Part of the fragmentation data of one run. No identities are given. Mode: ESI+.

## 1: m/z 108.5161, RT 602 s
{107.009/97 106.012/484 98.006/234 97.950/74 97.008/875 96.008/999 95.011/79 89.001/74 88.003/536 87.003/659}

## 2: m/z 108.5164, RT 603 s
{106.013/126 105.013/133 98.013/44 97.009/173 96.008/893 95.010/71 88.003/88 87.003/999 86.006/97 77.996/101}

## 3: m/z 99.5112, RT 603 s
{98.005/184 97.008/999 96.007/392 92.945/90 89.000/100 88.003/594 87.004/699 78.999/71}

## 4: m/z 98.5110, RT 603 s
{97.008/229 96.008/999 95.011/104 90.946/100 88.003/93 87.003/852 77.996/48}

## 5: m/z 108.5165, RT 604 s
{105.013/88 97.009/50 96.008/819 95.011/51 87.003/999 86.004/86}

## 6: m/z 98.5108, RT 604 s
{97.008/73 96.008/999 88.003/48 87.003/819 77.997/79}

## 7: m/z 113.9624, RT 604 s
{113.962/956 108.958/239 100.942/204 99.005/63 90.946/999}

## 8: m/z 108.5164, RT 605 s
{105.013/124 96.008/807 95.010/51 87.003/999 86.006/62 77.996/127}

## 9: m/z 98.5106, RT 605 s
{97.011/89 96.008/999 95.009/62 90.946/78 88.002/67 87.002/986 86.005/69 77.997/139}

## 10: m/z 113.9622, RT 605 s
{113.961/821 108.956/213 100.942/164 99.004/67 90.946/999}

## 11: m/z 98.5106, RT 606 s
{96.008/999 90.946/59 87.002/961 86.003/62 77.996/43}

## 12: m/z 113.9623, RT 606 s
{113.962/712 108.956/230 100.942/191 99.003/44 90.946/999}

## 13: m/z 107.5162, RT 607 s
{104.016/169 99.939/96 97.951/110 96.008/666 95.010/620 93.019/196 89.962/150 88.944/128 87.004/753 86.007/999}

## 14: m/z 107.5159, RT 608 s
{104.014/327 99.011/143 98.016/188 96.009/999 95.010/798 93.016/175 87.003/779 86.006/923 77.998/305 76.997/143}

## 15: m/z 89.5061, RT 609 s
{87.003/999 86.005/40 77.997/68}

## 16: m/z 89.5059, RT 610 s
{87.003/999 86.004/64 77.999/80}

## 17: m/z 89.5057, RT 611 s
{87.003/999 86.007/56 77.996/60}

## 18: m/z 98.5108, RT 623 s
{97.007/127 96.006/238 89.937/104 88.003/115 87.002/999 86.956/104 77.997/96}

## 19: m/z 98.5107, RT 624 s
{98.509/117 97.009/159 95.508/142 89.510/113 87.003/999}

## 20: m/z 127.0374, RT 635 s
{127.036/665 121.977/53 109.031/68 108.045/144 90.945/61 88.966/114 84.958/999}

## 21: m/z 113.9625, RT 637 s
{113.963/437 108.958/325 100.941/189 90.946/999 87.004/121}

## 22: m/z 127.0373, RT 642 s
{127.038/999 110.974/54 110.060/77 109.029/103 108.047/191 102.972/92 102.940/73 84.957/459 81.031/84}

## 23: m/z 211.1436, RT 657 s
{211.145/999 184.046/71 183.148/103 155.151/103 155.072/58 154.999/53 153.055/48 149.009/45 119.992/50 98.061/98}

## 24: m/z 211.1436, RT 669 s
{211.144/999 194.015/40 189.081/53 183.145/108 182.998/30 154.073/132 138.123/63 114.092/32 98.058/37 86.095/40}

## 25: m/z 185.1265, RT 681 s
{185.126/649 170.076/139 166.119/127 163.112/338 161.097/999 142.954/155 141.015/131 86.096/290 81.069/223 75.025/267}

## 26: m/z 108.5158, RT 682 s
{105.014/120 99.015/99 96.011/99 87.002/999 86.963/116 86.005/171}

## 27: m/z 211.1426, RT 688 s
{211.145/999 194.083/45 183.149/104 155.153/39 154.071/50 149.938/67 138.119/39 98.058/326 92.928/32 86.097/100}

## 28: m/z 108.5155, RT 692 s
{106.031/116 105.015/348 98.012/94 96.130/98 96.006/999 87.061/127 87.002/337}

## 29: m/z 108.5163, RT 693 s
{96.007/999 95.009/141 90.904/372 87.003/890 82.061/54}

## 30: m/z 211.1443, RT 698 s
{211.145/999 183.150/141 138.121/86 114.091/38 100.073/62 96.079/69 87.097/55 86.097/103}

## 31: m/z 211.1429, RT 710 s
{211.145/999 183.145/79 154.073/52 138.128/90 114.083/61 86.097/96}

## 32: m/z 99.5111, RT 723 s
{98.007/97 97.029/116 97.008/999 96.005/64 88.002/225 75.934/110}

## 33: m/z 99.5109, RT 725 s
{98.001/155 97.008/672 89.001/589 88.003/999 74.937/119}

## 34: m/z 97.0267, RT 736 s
{87.002/999 82.018/122 74.938/106}

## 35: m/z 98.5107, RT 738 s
{97.007/360 96.007/450 90.947/137 87.002/999}

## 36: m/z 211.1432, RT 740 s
{211.140/999 171.006/61 131.928/65 126.924/59 125.987/61 114.089/89 110.079/61 98.057/86 86.095/295 84.958/59}

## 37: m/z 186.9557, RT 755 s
{181.950/440 161.071/571 146.961/999 141.003/404 139.077/357 128.952/951 118.946/464 113.965/345 98.984/380 97.995/357}

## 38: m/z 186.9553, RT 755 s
{183.976/343 181.949/999 166.073/366 163.937/557 159.006/290 144.003/267 134.962/328 131.967/320 105.939/259 90.945/420}

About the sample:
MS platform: maXis
Method: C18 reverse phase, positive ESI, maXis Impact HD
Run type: blank
Project: HMP cultures full set
